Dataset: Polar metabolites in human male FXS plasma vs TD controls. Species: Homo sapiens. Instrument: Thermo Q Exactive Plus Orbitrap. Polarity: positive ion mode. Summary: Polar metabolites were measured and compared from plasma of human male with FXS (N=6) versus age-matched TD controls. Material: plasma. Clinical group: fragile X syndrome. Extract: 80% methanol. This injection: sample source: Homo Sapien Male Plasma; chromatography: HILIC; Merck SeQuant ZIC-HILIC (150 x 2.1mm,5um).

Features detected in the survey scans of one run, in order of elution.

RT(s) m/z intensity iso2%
650 183.113 8.6e4 -
650 153.066 5.7e4 -
651 218.974 1.3e5 -
651 244.023 6.9e4 -
651 214.099 5.4e4 -
653 292.942 6.7e4 -
653 220.915 5.9e4 -
653 166.014 5.1e4 -
655 202.997 1.4e5 -
657 164.118 7.1e4 -
660 164.128 9.3e4 -
660 316.190 7.4e4 -
661 127.087 3.9e5 -
663 803.132 6.7e4 -
663 167.154 6.2e4 -
663 193.097 4.1e4 -
664 256.030 1.1e5 -
664 297.056 8.8e4 -
665 657.234 9.1e4 -
665 154.086 6.2e4 -
665 211.107 5.4e4 -
665 112.076 5.0e4 -
665 292.102 4.4e4 -
667 127.086 4.5e5 -
667 236.998 1.2e5 -
667 163.133 5.9e4 -
667 73.085 5.5e4 -
667 142.105 5.0e4 -
668 274.092 1.1e5 -
668 170.096 5.9e4 -
671 107.061 6.7e4 -
671 168.113 6.5e4 -
671 72.045 6.1e4 -
671 118.065 5.9e4 -
671 166.046 5.7e4 -
671 144.102 5.4e4 -
671 204.086 5.1e4 -
671 199.108 4.8e4 -
674 123.092 5.2e4 -
674 192.113 4.4e4 -
